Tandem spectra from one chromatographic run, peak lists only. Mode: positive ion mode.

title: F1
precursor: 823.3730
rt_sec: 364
# m/z	Intensität
140.077	15
183.024	15
184.069	15
226.069	14
400.103	12
407.296	12
415.205	13
421.870	14
437.190	100
438.196	50
438.926	14
439.022	14
440.143	15
456.103	13
527.500	13
565.544	13
627.108	13
674.752	14

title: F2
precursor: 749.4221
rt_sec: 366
# m/z	Intensität
119.086	6
184.074	16
186.084	7
201.878	6
256.150	7
323.331	7
335.136	6
335.227	8
337.240	6
340.257	6
382.847	6
415.153	6
415.218	6
423.182	7
437.195	100
438.192	13
474.307	6
605.549	6

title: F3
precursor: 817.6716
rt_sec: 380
# m/z	Intensität
86.100	8
112.049	8
116.074	8
180.054	10
184.072	100
245.004	10
287.075	9
300.863	11
310.753	8
337.220	8
437.192	9
467.122	8
471.165	7
517.129	8
528.090	7
699.728	8
734.270	8
781.229	9

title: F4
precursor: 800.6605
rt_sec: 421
# m/z	Intensität
86.094	10
100.936	13
117.031	14
125.000	13
184.074	100
185.076	11
264.272	17
293.207	18
308.755	13
373.276	11
589.823	10
590.583	14
602.592	11
603.590	20
620.590	17
640.525	13
782.653	21
783.642	12

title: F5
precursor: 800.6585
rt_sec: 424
# m/z	Intensität
125.000	13
184.073	100
185.078	26
195.012	13
233.265	14
262.910	12
264.270	12
323.141	11
343.229	12
344.187	12
351.189	11
367.131	12
445.316	12
501.197	11
502.288	13
602.593	31
620.597	13
782.636	22

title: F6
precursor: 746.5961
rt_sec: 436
# m/z	Intensität
115.074	8
139.056	8
163.106	8
183.991	8
184.073	100
185.076	13
227.203	8
265.254	8
305.137	9
325.271	11
349.162	8
365.130	12
383.314	8
452.223	9
479.281	8
493.109	8
605.549	17
649.462	8

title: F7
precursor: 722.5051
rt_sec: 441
# m/z	Intensität
89.060	13
133.086	19
175.094	12
184.073	100
185.078	14
247.206	22
249.857	11
261.065	13
273.218	12
284.269	13
291.229	27
292.243	12
341.312	17
353.226	14
398.356	12
482.322	16
579.549	14
661.476	12

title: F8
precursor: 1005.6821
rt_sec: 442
# m/z	Intensität
104.105	5
184.073	8
319.226	6
341.300	6
417.696	5
465.319	6
482.325	17
483.328	8
506.364	5
523.058	6
524.370	100
525.374	29
526.289	17
526.330	5
526.379	5
527.306	6
529.749	5
592.389	5

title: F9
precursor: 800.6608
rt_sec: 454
# m/z	Intensität
100.075	7
104.104	7
107.090	7
177.110	9
184.072	100
185.078	11
195.002	9
252.266	13
264.270	45
369.377	7
490.325	8
602.582	30
603.587	8
620.598	14
621.608	9
761.864	7
782.643	13
783.650	10

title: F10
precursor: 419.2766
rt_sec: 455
# m/z	Intensität
103.948	10
105.070	12
119.047	10
121.102	11
136.081	9
137.071	10
141.093	11
142.058	12
171.063	15
177.091	10
198.957	10
215.067	10
219.147	11
223.054	11
256.180	10
279.118	9
313.171	11
419.275	100

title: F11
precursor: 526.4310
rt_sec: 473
# m/z	Intensität
89.061	17
97.097	15
133.086	100
140.068	14
183.937	15
184.074	21
188.025	14
204.044	14
243.147	13
253.119	15
273.251	13
286.307	23
297.236	13
355.205	17
405.297	15
405.329	14
487.413	16
524.377	14

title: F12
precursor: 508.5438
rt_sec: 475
# m/z	Intensität
125.029	11
136.076	13
184.078	14
191.150	12
210.993	11
229.224	11
252.162	12
256.259	21
258.281	11
262.895	11
263.108	11
270.308	13
282.308	13
301.135	15
368.312	11
369.330	11
435.202	12
508.546	100

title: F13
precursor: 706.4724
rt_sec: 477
# m/z	Intensität
89.062	9
121.063	17
132.866	9
139.061	9
141.164	13
184.073	100
185.074	14
205.110	11
221.139	17
291.237	18
292.237	9
299.197	9
334.284	9
339.289	11
407.306	11
421.291	9
561.529	11
683.953	9

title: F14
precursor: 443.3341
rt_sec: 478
# m/z	Intensität
97.101	12
98.981	13
124.914	12
125.094	12
132.102	17
134.104	12
135.040	15
160.082	12
189.136	15
201.144	13
247.168	12
257.225	15
271.159	15
290.832	15
307.192	13
339.257	14
413.321	12
443.334	100

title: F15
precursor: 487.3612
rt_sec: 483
# m/z	Intensität
86.099	13
104.070	14
114.006	14
131.085	12
166.098	12
184.076	14
191.137	11
216.101	12
241.090	13
245.163	12
347.260	12
353.279	12
361.320	13
431.310	12
433.186	14
485.408	16
485.546	13
487.360	100

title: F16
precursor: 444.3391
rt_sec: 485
# m/z	Intensität
89.107	27
105.068	30
121.102	23
123.079	22
141.087	18
163.111	24
184.074	42
200.106	18
216.148	20
261.133	26
305.248	19
313.207	19
335.344	25
361.308	22
387.259	22
405.226	21
442.202	25
444.339	100

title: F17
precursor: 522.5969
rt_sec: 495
# m/z	Intensität
110.103	11
112.053	11
125.134	9
155.006	14
179.098	9
184.070	9
216.063	10
270.280	10
270.315	22
282.322	10
310.879	9
322.310	9
369.401	10
372.241	9
383.351	14
431.301	9
446.047	10
522.597	100

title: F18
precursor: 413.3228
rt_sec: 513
# m/z	Intensität
101.076	12
135.079	12
135.120	17
137.096	11
147.048	11
148.084	12
175.003	13
183.102	15
184.070	21
191.049	12
203.173	11
213.130	12
235.804	11
285.154	12
291.266	13
347.244	15
394.403	11
413.324	100

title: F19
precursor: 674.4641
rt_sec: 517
# m/z	Intensität
184.073	57
205.116	18
264.271	28
264.297	22
265.273	29
267.123	95
268.128	56
323.184	100
415.176	58
416.179	23
433.187	73
471.239	25
489.245	26
527.302	86
545.309	27
546.316	18
581.241	68
637.302	63

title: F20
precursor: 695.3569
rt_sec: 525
# m/z	Intensität
184.073	54
185.077	13
186.130	16
203.069	12
282.276	20
337.024	13
412.395	12
449.142	13
509.016	14
525.188	26
551.488	13
581.244	100
582.249	27
583.242	13
637.302	84
638.301	41
659.284	76
659.345	17

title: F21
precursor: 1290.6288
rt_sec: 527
# m/z	Intensität
178.102	10
204.084	15
489.083	10
521.414	10
560.512	10
581.245	11
637.169	10
637.305	100
637.425	11
638.305	32
641.350	11
654.326	26
655.336	34
659.290	20
660.304	13
719.601	12
877.504	9
996.372	10

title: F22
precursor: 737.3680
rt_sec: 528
# m/z	Intensität
101.072	17
105.072	11
107.086	11
117.110	11
184.073	100
204.086	11
264.267	13
278.285	11
423.256	11
423.285	11
479.342	12
483.531	15
581.242	13
599.502	48
600.506	12
637.300	20
716.556	12
735.521	70

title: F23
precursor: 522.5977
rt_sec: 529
# m/z	Intensität
83.055	3
93.068	3
129.062	3
155.017	3
171.120	3
184.074	4
186.787	3
249.175	3
264.274	5
269.199	3
270.315	3
274.857	3
279.191	3
308.172	3
383.371	6
464.511	3
507.779	3
522.597	100

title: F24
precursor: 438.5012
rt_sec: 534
# m/z	Intensität
81.072	19
82.075	14
95.080	13
107.084	14
109.103	14
111.045	13
121.067	15
141.103	17
161.134	25
170.118	13
173.026	13
184.073	13
186.982	15
242.286	14
245.228	15
249.122	15
326.304	20
438.502	100

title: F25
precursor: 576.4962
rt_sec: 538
# m/z	Intensität
58.064	13
103.036	14
120.091	13
157.070	13
184.074	65
205.119	12
208.093	12
219.172	61
220.177	19
226.134	13
264.283	15
298.310	79
298.358	14
303.219	15
305.207	26
316.338	15
375.680	13
576.493	100

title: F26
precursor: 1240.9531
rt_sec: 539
# m/z	Intensität
184.073	33
185.074	7
410.342	6
522.599	6
555.552	5
566.556	5
618.515	5
652.406	6
703.575	100
703.643	6
704.578	38
705.573	20
762.644	5
769.620	6
802.505	7
806.593	6
816.718	6
842.499	6

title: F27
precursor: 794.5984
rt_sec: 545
# m/z	Intensität
86.095	11
97.107	7
135.120	6
146.981	13
184.073	100
185.076	12
289.165	6
323.216	6
342.316	8
508.543	17
509.551	6
605.545	21
606.552	26
735.521	19
737.539	10
790.564	11
792.536	7
794.596	25

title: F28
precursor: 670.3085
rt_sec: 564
# m/z	Intensität
89.058	14
99.025	14
133.092	11
154.124	10
161.117	9
286.304	12
311.089	10
329.096	16
348.297	15
385.158	10
409.064	15
541.160	38
542.158	24
597.218	76
598.223	40
653.285	100
654.282	54
656.285	10

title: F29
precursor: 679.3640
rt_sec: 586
# m/z	Intensität
159.078	12
193.041	14
215.139	19
223.052	17
224.055	11
243.174	26
271.204	31
279.115	52
335.175	58
453.123	20
509.186	100
510.192	28
565.249	65
566.252	18
621.311	54
622.313	46
623.322	12
643.290	38

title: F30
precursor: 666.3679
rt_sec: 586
# m/z	Intensität
223.050	9
264.268	13
265.277	9
271.207	18
279.113	11
282.283	11
321.229	9
335.179	21
433.157	10
453.120	21
509.187	29
510.186	23
511.197	9
565.247	20
566.250	10
621.311	100
622.314	49
623.327	9

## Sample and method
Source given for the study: Pseudomonas aeruginosa group
Acquired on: maXis
This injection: setting: pH 6; material: sputum culture in artificial CF medium; health: cystic fibrosis
Study: WinCF pH Experiments
